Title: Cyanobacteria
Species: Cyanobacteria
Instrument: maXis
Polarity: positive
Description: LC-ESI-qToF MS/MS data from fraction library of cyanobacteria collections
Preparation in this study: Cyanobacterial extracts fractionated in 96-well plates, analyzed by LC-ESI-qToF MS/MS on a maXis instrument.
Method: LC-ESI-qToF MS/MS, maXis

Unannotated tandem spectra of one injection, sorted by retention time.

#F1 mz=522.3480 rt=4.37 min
117.0696/5; 144.0547/6; 147.0464/5; 168.0963/6; 177.0901/100; 178.0933/14;
179.0952/10; 186.0155/6; 207.1054/7; 224.1727/6; 238.0825/6; 241.0024/5;
329.1758/7; 344.2124/5; 362.1631/7; 362.7844/8; 375.1696/6; 391.2385/6;
480.1324/5; 505.1041/6; 510.7643/6; 519.2756/14

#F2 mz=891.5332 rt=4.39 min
149.0561/81; 236.1058/72; 294.2162/65; 492.8744/62; 514.2509/63; 523.0797/62;
529.2651/69; 559.1602/97; 560.1724/79; 579.5162/75; 595.0742/71; 637.1243/78;
712.5793/81; 742.8018/65; 762.3556/100; 813.3838/66; 838.5774/63; 842.2582/72;
847.3720/65; 859.3705/76; 887.4977/66; 888.5163/81

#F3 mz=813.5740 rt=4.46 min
190.0975/58; 236.1482/56; 310.0959/64; 311.1201/60; 417.1932/59; 451.2918/55;
465.2736/60; 496.3037/61; 498.2741/99; 528.8021/61; 533.7330/61; 538.3082/100;
549.3861/73; 563.2704/55; 598.3548/65; 598.3986/57; 608.3450/68; 661.1713/58;
669.2863/56; 700.8442/56; 706.7150/57; 785.4512/92

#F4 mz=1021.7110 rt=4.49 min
239.0533/41; 315.1895/40; 341.8675/44; 354.1516/41; 354.9760/40; 355.1860/44;
475.9760/44; 513.2129/40; 609.0928/46; 721.2480/46; 726.2753/41; 783.0452/41;
790.8889/47; 822.2211/47; 883.6445/45; 919.1213/53; 940.1884/43; 959.5206/40;
989.5285/100; 990.5221/63; 991.5440/44; 1019.5427/72

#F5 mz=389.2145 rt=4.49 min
93.0683/42; 105.0664/40; 133.0976/43; 150.0270/46; 153.1042/54; 156.8849/40;
163.0666/41; 177.0892/100; 193.0254/39; 205.0349/41; 233.1192/53; 247.1328/41;
257.9736/43; 277.9528/45; 308.9127/46; 312.0476/58; 323.1408/46; 327.1757/63;
331.1495/72; 332.2332/47; 348.1440/48; 387.2094/61

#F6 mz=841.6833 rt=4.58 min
182.0194/7; 226.9427/5; 282.9650/5; 303.1612/6; 308.6816/5; 310.0608/6;
414.2917/7; 417.6850/8; 425.3089/6; 432.2713/100; 433.2737/40; 434.2714/16;
440.2747/6; 441.1395/6; 458.1067/6; 485.2290/7; 501.2012/5; 538.2480/5;
556.2313/5; 657.3030/6; 769.4659/7; 779.2901/5

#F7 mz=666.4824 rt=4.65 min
91.0632/80; 123.0766/57; 194.9266/56; 234.1492/52; 246.1480/52; 262.1486/49;
348.2327/58; 351.2697/52; 358.1812/57; 422.2430/50; 468.2361/50; 509.4233/52;
528.9618/60; 546.3303/82; 551.2998/55; 559.2531/49; 565.6199/53; 567.2811/100;
567.3147/86; 608.7729/61; 660.8455/57; 663.8497/61

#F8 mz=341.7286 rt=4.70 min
110.9774/57; 113.0182/54; 131.0472/52; 147.1138/59; 161.0780/57; 181.0785/59;
182.9283/52; 248.0380/52; 251.2389/59; 257.0565/54; 262.0383/70; 269.1323/55;
285.1524/51; 292.1953/57; 320.7273/66; 321.2015/71; 323.1932/80; 327.2070/56;
327.6859/51; 330.1583/56; 339.1999/100; 339.2638/90

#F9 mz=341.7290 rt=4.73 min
135.1212/91; 162.9779/75; 163.0643/70; 174.9268/72; 177.0998/87; 177.1342/72;
187.0969/90; 204.1186/77; 228.1019/81; 234.0827/100; 235.1272/94; 257.0564/80;
258.0648/75; 269.2761/71; 270.1487/77; 285.0953/71; 310.1560/81; 322.1296/72;
328.1677/72; 329.1395/94; 339.2530/71; 340.1603/87

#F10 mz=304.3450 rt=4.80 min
91.0513/46; 92.0575/40; 109.1008/46; 121.1067/40; 123.1189/49; 145.0910/41;
147.1157/56; 152.8362/38; 161.1008/45; 168.9359/47; 174.0279/56; 205.1054/45;
210.1995/40; 212.2354/100; 213.1615/41; 222.1897/37; 235.1010/49; 238.1100/64;
241.9858/48; 249.1835/44; 263.1331/37; 288.2426/44

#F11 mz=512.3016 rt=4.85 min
135.0261/61; 177.0863/67; 183.1164/66; 216.0676/66; 217.0846/74; 222.9966/59;
289.2122/61; 311.2076/71; 315.7953/63; 317.1361/100; 318.1209/68; 319.1426/59;
341.6684/61; 355.1107/62; 359.2026/66; 367.1364/79; 431.1359/63; 433.1258/72;
448.1852/67; 464.2350/78; 465.1745/71; 477.2616/68

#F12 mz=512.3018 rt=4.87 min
144.0858/24; 174.0512/46; 174.0986/23; 177.0908/100; 178.1022/25; 211.0629/26;
217.0803/97; 218.0733/23; 225.0762/23; 253.0812/25; 291.1587/29; 312.1462/24;
317.1349/55; 318.1315/27; 345.8828/34; 351.1311/34; 376.0137/23; 386.0905/25;
447.1488/39; 453.1840/22; 494.2580/23; 508.3961/28

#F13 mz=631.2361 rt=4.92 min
143.0796/19; 168.1066/22; 183.0685/21; 198.9543/21; 207.0634/100; 231.0964/23;
283.1733/21; 307.1534/21; 317.2479/21; 335.2258/21; 341.2061/44; 355.1730/21;
357.4180/22; 368.2059/20; 383.2194/26; 406.6564/22; 465.0342/24; 501.2480/33;
509.2744/25; 628.1299/23; 628.3831/23; 629.2653/35

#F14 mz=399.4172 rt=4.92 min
67.0147/4; 109.0996/4; 129.9868/3; 157.9639/3; 160.9948/3; 163.0466/4;
179.0651/3; 187.0862/3; 191.0732/4; 195.1356/3; 197.0529/3; 269.0509/3;
269.2076/4; 296.2951/100; 297.2973/24; 298.2958/4; 307.9207/4; 313.1832/3;
356.1813/4; 357.1465/6; 367.1984/4; 383.2339/3

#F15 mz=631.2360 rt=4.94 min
153.0895/63; 163.0370/55; 187.1077/55; 190.0894/63; 207.0670/100; 208.0638/58;
210.0752/58; 218.0970/59; 237.0749/63; 243.1508/59; 299.1623/60; 332.2007/54;
339.0439/63; 341.2101/89; 343.2194/98; 366.1581/55; 379.1885/57; 388.0442/57;
405.1451/63; 521.7830/64; 534.7501/57; 551.7400/55

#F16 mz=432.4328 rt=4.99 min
96.0270/53; 144.1003/96; 172.1164/48; 173.2147/55; 174.0329/48; 207.1004/51;
209.0783/48; 209.1243/55; 218.1404/85; 229.0795/49; 236.1575/54; 236.1850/49;
349.1659/50; 351.1309/100; 352.1509/56; 357.1805/56; 360.9136/59; 385.1719/70;
387.1406/95; 392.1633/77; 406.4350/48; 415.2365/50

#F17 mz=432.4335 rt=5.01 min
220.1204/34; 226.0203/34; 229.0763/37; 236.1451/36; 247.1576/35; 253.0175/34;
263.1865/43; 343.1734/33; 351.1318/33; 357.1417/50; 357.2270/34; 363.1891/52;
364.1303/39; 369.1405/50; 382.1545/35; 387.1516/100; 388.1535/35; 389.4406/33;
405.1599/45; 420.8920/35; 430.3018/52; 430.3453/33

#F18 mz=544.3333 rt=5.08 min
145.0596/23; 165.0549/23; 175.1505/24; 177.0889/86; 206.0753/34; 217.0817/35;
224.1664/25; 250.1050/44; 253.0938/27; 317.1385/100; 325.1725/29; 329.1428/23;
345.2242/31; 379.8785/23; 403.2078/23; 432.3274/24; 485.2953/24; 497.1645/28;
501.0146/27; 507.4989/27; 510.4846/25; 541.3076/31

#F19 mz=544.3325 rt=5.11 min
65.9356/29; 107.0504/26; 140.0722/26; 159.0812/39; 177.0899/100; 178.0862/38;
178.1074/25; 206.0783/43; 217.0879/35; 221.1139/28; 250.1025/35; 274.0780/28;
275.2035/26; 317.1341/85; 332.1499/29; 387.1391/26; 427.1624/27; 436.1926/35;
441.2404/28; 507.4990/27; 541.7772/26; 542.3265/26

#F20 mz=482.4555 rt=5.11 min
144.1019/100; 145.1003/46; 153.0722/49; 159.1163/44; 168.0341/43; 175.0741/44;
200.1010/55; 211.0657/46; 223.0653/51; 236.1488/47; 247.0390/54; 251.1694/58;
333.2231/49; 353.1152/47; 368.7670/47; 369.1201/57; 399.6830/50; 413.2640/43;
415.1149/48; 438.2857/43; 449.2946/52; 480.2232/48

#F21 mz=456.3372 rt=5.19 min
133.0869/56; 137.0412/52; 140.1053/100; 178.0917/58; 183.1169/55; 200.0534/48;
201.0680/59; 209.0873/57; 218.0737/48; 233.1308/59; 235.1040/58; 263.0846/59;
320.8951/64; 331.1501/49; 389.2255/62; 399.2103/54; 399.2500/57; 400.7426/57;
419.1393/57; 424.2174/59; 445.7967/59; 449.7847/67

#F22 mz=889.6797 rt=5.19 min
123.0792/66; 156.0761/68; 229.0859/73; 241.1012/82; 267.0927/70; 314.1645/75;
427.1687/98; 450.8827/91; 462.2446/73; 470.0947/80; 475.3215/71; 497.2140/100;
551.2640/91; 558.2762/70; 603.1655/73; 627.2375/73; 633.2377/73; 640.2933/91;
731.5958/73; 796.7216/93; 813.5092/82; 843.2928/73

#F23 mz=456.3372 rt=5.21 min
122.0690/20; 159.0785/16; 169.1015/15; 177.0900/100; 250.9932/12; 263.1009/15;
263.1977/15; 295.2415/15; 298.8256/13; 321.1805/13; 322.2406/13; 332.1650/12;
363.1864/13; 369.1367/15; 410.2643/16; 418.1501/15; 419.2414/16; 431.3151/15;
432.1793/13; 445.2738/15; 453.2567/44; 453.7634/44

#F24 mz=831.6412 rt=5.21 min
117.0653/51; 144.0621/60; 144.0932/50; 161.1287/48; 215.0602/59; 226.9554/62;
305.1751/47; 361.3001/49; 365.1384/61; 379.2163/49; 425.1572/100; 428.2373/51;
446.2882/57; 490.1703/58; 514.2639/55; 541.1854/57; 572.2578/48; 645.4353/48;
667.2194/58; 674.2448/59; 775.7133/52; 812.8967/56

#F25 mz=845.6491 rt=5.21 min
184.0770/74; 193.1227/79; 243.1326/73; 267.8186/100; 353.1360/97; 363.2091/79;
378.2133/94; 401.0097/71; 413.1029/81; 446.2860/87; 447.2900/84; 477.1631/73;
482.8443/66; 514.2740/73; 533.2839/76; 553.2332/74; 687.3089/69; 688.8646/79;
705.2944/87; 804.9781/79; 805.6445/82; 842.6403/69

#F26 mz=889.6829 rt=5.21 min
185.0774/78; 235.1377/80; 288.9222/84; 304.1400/88; 321.7336/88; 353.1233/80;
405.2532/84; 420.7014/86; 425.1398/100; 483.1067/86; 491.1975/82; 512.2092/94;
514.2849/88; 516.3431/90; 520.2258/82; 556.2799/90; 558.0790/86; 573.2675/80;
581.2764/92; 669.1902/92; 811.5525/90; 834.9861/84

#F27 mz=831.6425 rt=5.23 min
93.0589/48; 144.0358/54; 289.9244/71; 304.1956/45; 403.1677/100; 404.1682/78;
407.2468/45; 414.1999/40; 425.1452/64; 427.1797/47; 438.2782/47; 446.2876/91;
477.7546/50; 503.1829/40; 512.2137/43; 513.2921/46; 529.2567/42; 533.3375/85;
536.1418/61; 642.2339/42; 757.4536/41; 831.6479/44

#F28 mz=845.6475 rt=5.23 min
214.0197/44; 331.1793/41; 341.2210/44; 353.1338/46; 355.1845/39; 367.1224/44;
394.3742/35; 403.1967/36; 409.0520/44; 425.1457/50; 429.2222/54; 431.2490/34;
446.2838/100; 447.2813/38; 593.1105/38; 644.3387/38; 651.1764/35; 758.2425/35;
797.3176/37; 838.9127/35; 841.5759/57; 842.5739/43

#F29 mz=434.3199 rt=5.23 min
102.0653/48; 121.0695/45; 133.0887/45; 143.0821/45; 165.0896/45; 213.1035/40;
232.0869/53; 284.1422/41; 343.8286/46; 351.1315/100; 357.1594/60; 357.8059/40;
387.1488/83; 398.3164/45; 405.1553/72; 412.1773/43; 413.3093/64; 424.2889/50;
431.2475/96; 431.7420/48; 432.2741/61; 432.3719/82

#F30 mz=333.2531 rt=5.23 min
147.0175/8; 153.1464/9; 167.0813/7; 203.1041/12; 204.1046/7; 205.1123/7;
213.1384/7; 221.0640/7; 230.9181/7; 243.0520/7; 245.1124/100; 246.1239/13;
247.1147/7; 249.1491/9; 272.2104/8; 275.1999/12; 292.2264/9; 293.2315/7;
301.2214/7; 313.1180/6; 318.2059/7; 328.2270/8

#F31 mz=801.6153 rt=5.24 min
177.0881/38; 193.0231/28; 224.1162/31; 239.0683/57; 240.0700/26; 295.0774/26;
353.1355/100; 365.1286/29; 404.1803/35; 406.3758/33; 419.1378/40; 420.1522/28;
425.1534/80; 426.1560/35; 437.1431/64; 445.1541/29; 446.2937/37; 546.2156/29;
550.5076/26; 564.1461/27; 797.5433/28; 799.3171/78

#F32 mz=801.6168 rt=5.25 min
233.0477/16; 239.0043/9; 239.0640/37; 347.1251/17; 348.1208/11; 353.1334/42;
403.1667/25; 404.1723/15; 418.2370/10; 419.1429/33; 419.2165/17; 425.1547/64;
426.1584/34; 427.1457/15; 437.1477/30; 483.0318/9; 486.2475/13; 488.2814/9;
644.1055/10; 785.3517/12; 799.3230/100; 799.4942/15

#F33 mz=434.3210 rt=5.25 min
106.0541/31; 148.1004/24; 179.1475/24; 188.1109/26; 189.0565/26; 199.1255/27;
214.1126/26; 304.6987/32; 340.1590/28; 357.1450/33; 366.1502/26; 366.2188/29;
367.2020/26; 393.1552/25; 411.0947/28; 423.1659/26; 429.1846/25; 431.2473/40;
431.7672/54; 432.2468/29; 432.3604/100; 432.7416/47

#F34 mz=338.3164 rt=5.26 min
120.0860/60; 140.0723/65; 149.0962/60; 173.8467/100; 181.0973/56; 201.1243/68;
216.7473/72; 249.1528/66; 258.0667/68; 263.1296/54; 264.1928/62; 272.1575/63;
277.9531/56; 279.1887/60; 283.0838/100; 291.2015/74; 296.2918/54; 299.1522/56;
321.1876/60; 322.2439/62; 323.1877/57; 336.2430/63

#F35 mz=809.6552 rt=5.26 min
168.1002/100; 169.1081/27; 177.0899/18; 182.1175/16; 196.1324/19; 210.1484/15;
239.0623/32; 240.0779/18; 257.1850/41; 285.1796/19; 286.1875/19; 326.2682/15;
353.1307/38; 354.1358/24; 398.2599/21; 399.2711/14; 425.1519/59; 426.1566/45;
493.1461/14; 642.4483/21; 643.4432/23; 806.3372/18

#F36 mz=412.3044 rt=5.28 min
105.0747/27; 133.0909/28; 140.1099/23; 147.0800/22; 165.0882/26; 177.0895/100;
185.0739/23; 185.1448/22; 215.1183/30; 224.1218/22; 228.1619/28; 237.0859/23;
263.1263/22; 267.0826/23; 269.0409/23; 275.0938/22; 315.2021/26; 336.2538/26;
338.2675/23; 409.2318/25; 409.7238/41; 410.7311/27

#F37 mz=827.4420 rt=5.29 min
177.0879/24; 219.1268/24; 239.0654/37; 240.0668/30; 353.1291/51; 385.2048/45;
390.1876/36; 403.1683/24; 404.1316/24; 411.0783/24; 425.1576/97; 426.1593/30;
432.2632/32; 446.2858/100; 447.2936/45; 448.2943/35; 476.2326/27; 569.2082/35;
641.2274/32; 757.4888/44; 758.4635/32; 811.3982/25

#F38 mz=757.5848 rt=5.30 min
177.0548/10; 177.0901/100; 278.2055/10; 338.2684/21; 340.2362/10; 353.1364/10;
375.2227/13; 403.1704/32; 425.1539/32; 426.1497/20; 441.1541/21; 442.1552/10;
444.3062/11; 446.2876/26; 457.7160/10; 524.1729/11; 551.2946/11; 565.3232/10;
753.5214/18; 755.4078/15; 755.5134/14; 755.8929/11

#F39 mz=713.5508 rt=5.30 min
171.0401/10; 177.0890/21; 213.1266/8; 239.0660/15; 303.1394/8; 325.1693/7;
331.1404/10; 338.2642/13; 339.0516/8; 347.1126/9; 354.1462/8; 400.0098/9;
403.1724/100; 404.1768/18; 425.1541/8; 474.9918/9; 508.2261/7; 617.4423/7;
639.3368/8; 660.2160/9; 711.3955/9; 713.5401/10

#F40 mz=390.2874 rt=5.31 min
149.0222/45; 152.1554/38; 156.9999/40; 177.1131/68; 181.0733/38; 189.1633/42;
208.1473/39; 249.0767/39; 291.1929/42; 293.2068/38; 305.1322/50; 308.0778/38;
308.2210/42; 313.2586/35; 333.1993/37; 348.6906/38; 349.0548/44; 364.1159/38;
365.7164/37; 387.2208/63; 387.7198/100; 388.2144/65

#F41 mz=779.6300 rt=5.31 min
134.0915/7; 177.0899/10; 178.1103/6; 233.1885/7; 240.0701/6; 299.1764/7;
331.1629/6; 366.2151/7; 382.2060/7; 403.1714/100; 404.1727/18; 426.1311/8;
441.2702/7; 447.2937/9; 460.2955/6; 580.3168/7; 588.3023/6; 706.1133/7;
707.3831/6; 713.4417/16; 714.4460/8; 776.4150/8

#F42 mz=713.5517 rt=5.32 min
235.1893/20; 299.0834/19; 376.2030/28; 403.1734/100; 404.1785/18; 448.1020/19;
463.2431/25; 495.0638/19; 560.5729/19; 561.7845/20; 709.4901/22; 710.5018/26;
711.5056/26

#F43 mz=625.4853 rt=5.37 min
121.0672/53; 135.0495/56; 135.0888/52; 172.1114/53; 199.1058/79; 200.1602/54;
231.0811/65; 232.0987/66; 243.1913/53; 264.9632/56; 272.0459/63; 288.1512/57;
317.1449/60; 319.2119/100; 333.2072/55; 396.2453/54; 470.2498/66; 480.2453/62;
483.5612/56; 558.3088/53; 622.4655/56; 623.3728/84

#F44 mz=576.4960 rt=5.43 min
103.0529/67; 105.0729/59; 123.1146/56; 131.0852/69; 155.0710/63; 165.0966/69;
209.1306/60; 231.0512/54; 259.1135/54; 271.1575/77; 273.0550/62; 277.2169/87;
311.2018/58; 331.1691/67; 473.0815/62; 499.1035/60; 531.1264/55; 559.3827/100;
560.3851/95; 562.1062/62; 574.2482/90; 574.2824/56

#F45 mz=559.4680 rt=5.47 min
121.0607/39; 133.0848/79; 150.1418/30; 159.1216/44; 165.0874/51; 177.0931/91;
177.1107/76; 217.0807/54; 217.1692/31; 233.1868/57; 259.1986/42; 277.2170/78;
278.2216/68; 321.2400/64; 322.2610/30; 331.1511/81; 352.1852/30; 359.2054/53;
365.1763/30; 447.2591/100; 448.2581/59; 515.3604/40

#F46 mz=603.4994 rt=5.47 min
131.0699/15; 131.0851/15; 140.9169/10; 150.0980/9; 165.0935/11; 177.1161/17;
188.1028/11; 216.1022/69; 217.1039/15; 219.1201/13; 275.2064/9; 299.1593/10;
386.3004/100; 387.3062/13; 459.7451/9; 460.2871/10; 472.2850/9; 491.2797/17;
492.2820/11; 600.3391/11; 601.2805/10; 601.3994/23

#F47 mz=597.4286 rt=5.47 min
153.0848/17; 154.1583/19; 157.0673/17; 167.0863/20; 216.1015/85; 226.9883/17;
233.0731/18; 235.0766/23; 261.1515/18; 266.9041/18; 277.1146/21; 299.0836/17;
302.2099/19; 386.2997/100; 399.1030/17; 410.1917/17; 453.3583/17; 461.8768/24;
465.2103/18; 476.2636/18; 476.7067/18; 501.2115/23

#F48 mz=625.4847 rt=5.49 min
217.1226/3; 226.9542/2; 228.1261/2; 239.0876/3; 271.1458/4; 289.1961/2;
320.9985/3; 357.1946/3; 371.1636/2; 397.2074/6; 398.2115/3; 412.8924/2;
464.2797/4; 509.2026/2; 509.5505/2; 510.2937/7; 511.2978/3; 558.2562/3;
579.4064/2; 622.8513/3; 623.2018/3; 623.3776/100

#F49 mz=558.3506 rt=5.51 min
109.0966/22; 151.0747/19; 177.0912/100; 178.0967/48; 206.0795/21; 217.0832/56;
245.1224/21; 250.0987/25; 265.1576/19; 302.1750/22; 331.1518/85; 357.1921/19;
364.1234/20; 404.0678/19; 417.2263/26; 444.2096/20; 447.2614/27; 447.4577/21;
465.3893/34; 521.7651/21; 541.3608/22; 558.3526/29

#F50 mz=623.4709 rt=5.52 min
166.0768/39; 169.0082/38; 185.1259/38; 239.0905/42; 265.1609/39; 273.1269/37;
293.1453/42; 300.1099/40; 322.1582/38; 375.2078/40; 378.2177/44; 397.2052/94;
425.1209/45; 438.1777/38; 497.1383/39; 498.7592/53; 510.2940/100; 511.2912/66;
526.0333/54; 573.9819/44; 620.4368/42; 621.2507/38

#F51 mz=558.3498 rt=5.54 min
119.0872/35; 133.0841/37; 148.0811/38; 159.0791/36; 171.0992/41; 205.0638/38;
217.0822/60; 218.0914/40; 331.1417/54; 332.1590/45; 364.1769/42; 371.2328/37;
447.2529/54; 447.3842/46; 448.0729/38; 458.2188/77; 465.3907/100; 466.3856/49;
483.3987/62; 491.1709/37; 517.1075/35; 547.8492/38

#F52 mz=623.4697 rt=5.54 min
79.0403/40; 157.0997/40; 177.0912/41; 247.1489/43; 308.2910/40; 387.2220/44;
391.3540/47; 392.2665/43; 397.2045/100; 397.2644/40; 398.2188/72; 420.4932/48;
444.1848/43; 467.4063/44; 482.2890/47; 491.2900/42; 508.1276/40; 511.3012/73;
552.2692/53; 582.6878/48; 620.4380/68; 621.2737/48

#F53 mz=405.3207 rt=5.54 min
112.0515/17; 124.9919/20; 189.0403/16; 194.8105/18; 195.9594/16; 227.0963/18;
234.0495/18; 254.2448/17; 256.2669/16; 287.1591/17; 293.1408/31; 295.3679/19;
317.1310/16; 331.1393/17; 347.2021/17; 351.2186/22; 357.1661/16; 375.2120/20;
384.4661/21; 389.8148/16; 393.8289/24; 403.1755/100

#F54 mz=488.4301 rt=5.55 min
121.0638/25; 133.0845/19; 145.1102/19; 155.0644/26; 162.1154/22; 163.1127/21;
165.0948/19; 177.0920/28; 200.1041/21; 271.2098/19; 277.2131/34; 314.6727/19;
359.2041/67; 360.2095/26; 406.1711/19; 471.3335/57; 472.3356/100; 473.3429/28;
474.3416/19; 481.7166/19; 486.3884/26; 486.4279/22

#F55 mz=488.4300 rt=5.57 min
121.0323/22; 149.1340/25; 151.0702/25; 177.0947/22; 229.0245/24; 259.1230/21;
277.2103/48; 349.1729/38; 359.2039/30; 360.2057/52; 381.1862/24; 397.6533/22;
404.9448/22; 419.1907/28; 424.3257/21; 425.1953/21; 445.1489/31; 447.6687/25;
471.3338/100; 472.3381/35; 478.7512/22; 486.7661/21

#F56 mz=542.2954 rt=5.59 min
111.0446/59; 187.1487/60; 205.1207/59; 216.9583/55; 223.1280/55; 231.1024/51;
255.0907/63; 287.0511/70; 294.1514/51; 299.2900/53; 355.1903/55; 362.1288/53;
383.1559/51; 407.1581/66; 408.9108/53; 448.3802/52; 456.1208/60; 473.8820/77;
477.2758/56; 520.5069/59; 536.8143/59; 539.3465/100

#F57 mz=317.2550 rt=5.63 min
115.0457/31; 117.0737/29; 119.0873/35; 135.0788/29; 137.0576/31; 155.0859/31;
163.1510/31; 177.0914/32; 204.0479/33; 205.0840/29; 207.1468/32; 215.0984/36;
215.1509/51; 244.1331/40; 247.1367/34; 250.0422/33; 250.8453/32; 263.1741/33;
263.2399/37; 274.8931/39; 299.2032/76; 315.2249/100

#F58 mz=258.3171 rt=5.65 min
101.9489/43; 103.0631/52; 123.1169/100; 129.0698/54; 135.0059/53; 136.9879/52;
147.0829/55; 160.1327/43; 162.9677/40; 169.1044/45; 179.9597/77; 195.1165/42;
197.9748/47; 202.0827/43; 205.0983/45; 208.0903/45; 219.0892/91; 228.1524/45;
232.9277/47; 240.1786/45; 250.1682/45; 256.2666/90

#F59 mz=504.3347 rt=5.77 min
105.0688/17; 162.0649/17; 177.0903/100; 178.0919/21; 184.0772/18; 236.1552/25;
269.1003/17; 314.1968/16; 327.1718/15; 330.2036/69; 331.2074/39; 347.2039/17;
379.2090/19; 403.2570/16; 412.1171/17; 449.7433/20; 453.4988/16; 455.2083/15;
501.2571/18; 502.2538/35; 502.3339/15; 502.7817/15

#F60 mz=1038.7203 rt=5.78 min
161.0178/6; 185.1290/5; 186.0454/5; 330.2043/13; 331.1522/5; 339.1878/5;
372.1925/5; 429.3010/5; 503.2870/34; 504.2949/14; 505.2925/5; 506.1877/5;
535.1889/5; 558.2672/100; 559.2719/35; 560.2741/10; 561.2812/9; 584.8331/5;
701.3211/5; 827.9976/5; 970.7203/5; 1035.6989/6
